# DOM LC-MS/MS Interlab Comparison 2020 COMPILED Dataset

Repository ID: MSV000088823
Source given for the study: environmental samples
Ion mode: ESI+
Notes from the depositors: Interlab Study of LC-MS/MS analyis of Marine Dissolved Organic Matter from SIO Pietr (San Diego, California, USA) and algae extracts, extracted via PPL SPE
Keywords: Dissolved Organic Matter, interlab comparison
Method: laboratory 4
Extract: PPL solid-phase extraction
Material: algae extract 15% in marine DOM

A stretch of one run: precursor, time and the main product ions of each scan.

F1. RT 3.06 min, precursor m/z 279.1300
59.983; 38
69.087; 45
121.133; 41
141.903; 39
151.156; 38
151.930; 41
195.861; 39
223.997; 71
238.872; 50
240.136; 46
261.126; 100

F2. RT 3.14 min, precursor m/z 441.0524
51.967; 4
60.937; 4
60.958; 4
63.959; 4
64.021; 4
83.944; 5
105.961; 4
151.914; 4
205.098; 4
223.107; 5
226.070; 8
258.099; 5
267.135; 5
283.130; 80
285.145; 40
297.145; 5
299.127; 9
313.141; 16
314.146; 7
314.985; 5
340.196; 5
359.029; 5
394.125; 5
441.054; 100

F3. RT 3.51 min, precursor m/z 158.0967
52.952; 4
59.091; 3
70.885; 3
83.870; 3
102.092; 4
106.992; 18
120.842; 4
125.003; 42
158.097; 100

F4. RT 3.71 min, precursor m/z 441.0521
63.965; 5
94.870; 5
133.029; 5
135.831; 5
152.157; 6
187.988; 5
203.934; 5
215.051; 5
241.783; 5
262.890; 5
271.093; 12
283.129; 73
285.146; 37
299.125; 11
303.376; 5
312.119; 5
313.140; 15
339.872; 6
363.271; 6
400.376; 5
404.102; 6
441.053; 100

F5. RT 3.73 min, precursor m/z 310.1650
73.035; 5
77.950; 5
88.039; 19
88.100; 5
102.116; 5
111.980; 6
120.941; 5
149.097; 10
160.131; 6
164.931; 5
191.107; 9
195.027; 5
250.144; 16
252.125; 14
270.837; 5
290.683; 6
310.167; 100

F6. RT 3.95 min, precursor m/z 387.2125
59.032; 5
60.940; 4
80.026; 4
100.043; 7
102.118; 4
140.816; 5
147.892; 5
161.092; 5
285.147; 14
287.203; 5
307.240; 5
334.994; 5
372.189; 18
387.215; 100

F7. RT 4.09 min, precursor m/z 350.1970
63.904; 5
67.945; 6
68.042; 5
81.884; 5
100.098; 5
104.064; 6
111.017; 6
116.139; 6
155.933; 6
167.035; 5
261.064; 6
306.818; 6
350.199; 100

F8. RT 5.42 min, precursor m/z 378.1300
57.994; 3
110.093; 3
148.954; 3
157.035; 3
158.061; 45
192.785; 3
193.029; 4
215.836; 3
220.073; 6
309.022; 3
330.106; 4
335.161; 4
346.109; 7
348.087; 7
355.914; 3
360.124; 10
360.878; 3
360.982; 4
378.134; 100

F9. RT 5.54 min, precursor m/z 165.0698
85.118; 6
87.078; 6
92.084; 6
94.880; 6
95.125; 6
140.980; 7
147.081; 7
152.141; 6
165.071; 100

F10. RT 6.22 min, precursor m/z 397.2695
84.042; 3
85.907; 3
119.871; 3
153.965; 3
154.102; 3
156.109; 3
214.246; 3
243.262; 3
255.835; 3
279.245; 16
289.130; 3
291.176; 3
297.254; 16
354.938; 3
379.262; 16
397.271; 100

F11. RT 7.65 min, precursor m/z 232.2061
66.907; 5
79.868; 5
89.126; 6
91.860; 5
91.950; 6
96.864; 6
99.868; 5
104.846; 6
115.006; 5
128.925; 5
132.856; 4
149.027; 5
159.110; 5
208.259; 5
232.207; 100
